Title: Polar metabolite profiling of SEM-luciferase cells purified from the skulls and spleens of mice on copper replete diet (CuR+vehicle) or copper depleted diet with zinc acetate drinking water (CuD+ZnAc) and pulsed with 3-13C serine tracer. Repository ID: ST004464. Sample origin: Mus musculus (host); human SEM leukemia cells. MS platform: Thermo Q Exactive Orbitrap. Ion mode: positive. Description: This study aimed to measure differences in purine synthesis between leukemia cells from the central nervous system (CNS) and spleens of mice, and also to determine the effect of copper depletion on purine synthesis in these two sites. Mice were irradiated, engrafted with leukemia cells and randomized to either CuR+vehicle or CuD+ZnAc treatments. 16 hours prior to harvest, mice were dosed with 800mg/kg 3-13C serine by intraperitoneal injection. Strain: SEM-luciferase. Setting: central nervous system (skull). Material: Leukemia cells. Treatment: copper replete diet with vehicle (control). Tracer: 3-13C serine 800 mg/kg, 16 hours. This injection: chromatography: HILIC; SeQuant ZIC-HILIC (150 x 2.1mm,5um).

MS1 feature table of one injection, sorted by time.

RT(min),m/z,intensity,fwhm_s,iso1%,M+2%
6.78,203.065,5.2e5,31,-,-
6.78,407.051,3.3e5,16,-,-
6.78,118.082,2.9e5,14,-,-
6.78,429.363,2.3e5,53,-,-
6.78,185.055,2.1e5,16,-,-
6.78,429.264,2.1e5,46,-,-
6.78,256.169,1.8e5,22,-,-
6.78,165.018,1.4e5,13,-,-
6.80,289.037,3.6e5,32,-,-
6.80,101.107,2.3e5,34,-,-
6.80,135.101,1.9e5,34,-,-
6.80,248.014,1.6e5,7,-,-
6.82,313.980,1.4e6,34,-,-
6.82,116.067,4.5e5,15,-,-
6.82,118.082,3.7e5,28,-,-
6.82,351.030,3.4e5,33,-,-
6.82,344.074,2.8e5,20,-,-
6.82,246.175,2.4e5,20,-,-
6.82,75.099,2.0e5,29,-,-
6.82,750.375,1.5e5,11,-,-
6.82,329.952,1.4e5,10,-,-
6.82,279.109,1.3e5,9,-,-
6.84,483.023,9.7e5,28,20,-
6.84,229.195,5.6e5,87,-,-
6.84,302.232,3.8e5,75,-,-
6.84,224.110,3.7e5,41,-,-
6.84,227.208,3.2e5,80,-,-
6.84,395.051,2.1e5,9,-,-
6.84,150.112,2.0e5,46,-,-
6.84,175.147,2.0e5,44,-,-
6.84,336.964,1.6e5,7,-,-
6.84,179.063,1.6e5,17,-,-
6.84,283.180,1.4e5,11,-,-
6.84,269.203,1.4e5,11,-,-
6.86,538.026,1.3e6,28,21,-
6.86,298.991,4.5e5,32,-,-
6.86,200.164,4.2e5,72,-,-
6.86,560.008,4.0e5,25,-,-
6.86,328.096,2.1e5,64,-,-
6.86,208.168,2.0e5,25,-,-
6.86,104.067,1.7e5,10,-,-
6.86,512.382,1.6e5,15,-,-
6.88,350.105,1.3e6,13,15,-
6.88,609.974,1.0e6,16,32,-
6.88,296.994,9.4e5,29,-,-
6.88,292.997,4.5e5,32,-,-
6.88,428.106,4.4e5,21,-,-
6.88,229.953,3.8e5,18,-,-
6.88,530.980,3.3e5,14,-,-
6.88,537.029,3.1e5,10,-,-
6.88,119.083,2.5e5,25,-,-
6.88,396.177,2.3e5,54,-,-
6.88,503.988,2.3e5,18,-,-
6.88,613.981,2.2e5,11,-,-
6.88,185.164,1.7e5,11,-,-
6.88,256.221,1.7e5,23,-,-
6.88,216.193,1.7e5,8,-,-
6.88,230.038,1.6e5,6,-,-
6.90,334.019,6.3e5,32,-,-
6.90,515.057,4.8e5,14,-,-
6.90,209.001,3.4e5,24,-,-
6.90,435.194,2.5e5,69,-,-
6.90,234.993,2.3e5,15,-,-
6.90,325.021,2.1e5,17,-,-
6.90,225.069,2.0e5,10,-,-
6.90,312.982,1.8e5,30,-,-
6.92,213.014,6.6e5,17,-,-
6.92,116.066,5.2e5,30,-,-
6.92,164.994,3.6e5,20,-,-
6.92,211.945,3.0e5,16,-,-
6.92,152.047,2.7e5,54,-,-
6.92,844.407,2.5e5,60,-,-
6.92,631.956,2.1e5,18,-,-
6.92,365.089,1.9e5,25,-,-
6.94,291.002,1.4e6,33,-,-
6.94,438.075,1.3e6,18,-,-
6.94,565.022,1.2e6,16,25,-
6.94,305.099,8.6e5,33,-,-
6.94,285.004,6.3e5,36,-,-
6.94,636.969,5.6e5,13,-,-
6.94,138.054,5.1e5,30,-,-
6.94,291.012,4.9e5,25,-,-
6.94,366.121,4.0e5,26,-,-
6.94,272.992,3.6e5,25,-,-
6.94,812.105,3.4e5,18,-,-
6.94,117.067,3.2e5,32,-,-
6.94,181.008,3.1e5,21,-,-
6.94,472.211,3.0e5,22,-,-
6.94,362.952,2.8e5,21,-,-
6.94,442.177,2.8e5,21,-,-
6.94,714.944,2.7e5,22,-,-
6.94,482.025,2.4e5,21,-,-
6.94,608.976,2.3e5,11,-,-
6.94,569.029,1.9e5,15,-,-
6.94,180.101,1.9e5,52,-,-
6.94,313.131,1.9e5,28,-,-
6.94,155.106,1.8e5,37,-,-
6.94,340.971,1.6e5,7,-,-
6.96,384.130,1.2e6,21,19,-
6.96,140.010,1.1e6,36,-,-
6.96,119.085,2.1e5,8,-,-
6.96,203.102,1.9e5,32,-,-
6.96,797.592,1.9e5,36,-,-
6.96,306.118,1.7e5,6,-,-
6.96,278.125,1.7e5,6,-,-
6.96,109.101,1.6e5,5,-,-
6.96,499.183,1.5e5,6,-,-
6.97,401.092,2.2e5,24,-,-
6.99,304.990,3.7e5,18,-,-
6.99,116.066,3.6e5,30,-,-
6.99,361.192,3.3e5,22,-,-
6.99,353.308,1.8e5,38,-,-
6.99,414.987,1.6e5,15,-,-
6.99,192.040,1.6e5,6,-,-
6.99,429.183,1.6e5,7,-,-
6.99,432.255,1.6e5,7,-,-
6.99,158.080,1.3e5,15,-,-
7.01,752.483,2.1e5,10,-,-
7.01,156.138,1.7e5,8,-,-
7.03,194.117,4.0e5,79,-,-
7.03,259.085,2.1e5,10,-,-
7.03,231.045,2.1e5,13,-,-
7.03,368.297,2.0e5,38,-,-
7.03,370.149,1.8e5,41,-,-
7.03,142.086,1.6e5,7,-,-
7.07,271.035,2.1e5,30,-,-
7.07,137.045,1.6e5,14,-,-
7.07,280.153,1.6e5,18,-,-
7.07,230.170,1.5e5,7,-,-
7.09,406.110,8.4e5,18,-,-
7.09,273.246,1.9e5,43,-,-
7.09,245.188,1.9e5,47,-,-
7.09,444.283,1.7e5,18,-,-
7.09,424.341,1.6e5,7,-,-
7.09,650.434,1.4e5,14,-,-
7.11,73.076,1.2e6,5,-,-
7.11,431.359,3.8e5,64,-,-
7.11,458.281,3.3e5,78,-,-
7.11,207.096,2.5e5,37,-,-
7.11,162.119,2.2e5,5,-,-
7.13,309.029,1.5e5,20,-,-
7.13,187.070,1.4e5,6,-,-
7.13,185.055,1.3e5,9,-,-
7.15,205.189,2.7e5,68,-,-
7.15,267.188,1.5e5,8,-,-
7.17,582.978,3.5e5,12,-,-
7.17,109.101,1.5e5,9,-,-
7.19,334.027,2.7e5,16,-,-
7.19,294.005,2.0e5,29,-,-
7.19,845.410,1.4e5,6,-,-
7.20,97.076,5.9e5,5,-,-
7.20,98.071,3.8e5,8,-,-
7.20,151.096,2.1e5,14,-,-
7.22,327.972,1.2e6,15,-,-
7.22,334.965,7.4e5,14,-,-
7.22,336.964,4.1e5,14,-,-
7.22,140.985,3.1e5,38,-,-
7.22,666.098,2.1e5,18,-,-
7.22,436.998,1.8e5,7,-,-
7.22,336.091,1.7e5,17,-,-
7.22,370.312,1.5e5,9,-,-
7.24,332.968,8.6e5,13,-,-
7.24,237.191,2.1e5,60,-,-
7.24,162.105,1.7e5,7,-,-
7.24,330.967,1.5e5,5,-,-
7.26,326.975,7.0e5,11,-,-
7.26,329.969,4.6e5,14,-,-
7.26,212.163,3.2e5,60,-,-
7.26,247.065,2.3e5,9,-,-
7.26,259.085,2.3e5,9,-,-
7.28,160.060,1.2e6,15,-,-
7.28,292.106,8.6e5,13,-,-
7.28,236.085,8.3e5,14,-,-
7.28,262.121,6.9e5,13,-,-
7.28,228.050,6.6e5,37,-,-
7.28,328.970,4.5e5,14,-,-
7.28,102.091,2.8e5,21,-,-
7.28,209.152,2.7e5,93,-,-
7.28,154.049,2.1e5,65,-,-
7.28,343.279,1.9e5,43,-,-
7.30,189.086,1.1e6,17,-,-
7.30,217.079,1.1e6,15,-,-
7.30,278.125,4.0e5,9,-,-
7.30,153.090,3.6e5,22,-,-
7.30,236.145,3.1e5,17,-,-
7.30,118.074,2.2e5,13,-,-
7.32,73.076,8.1e5,5,-,-
7.32,112.086,6.3e5,8,-,-
7.32,235.078,5.8e5,16,-,-
7.32,234.072,5.2e5,25,-,-
7.32,367.075,4.9e5,31,-,-
7.32,116.067,3.2e5,8,-,-
7.32,220.078,3.2e5,17,-,-
7.32,190.107,3.0e5,56,-,-
7.32,205.116,2.4e5,15,-,-
7.32,176.091,2.1e5,10,-,-
7.32,119.085,2.0e5,24,-,-
7.32,172.096,2.0e5,20,-,-
7.34,322.093,1.3e6,10,17,-
7.34,401.192,1.2e6,15,21,-
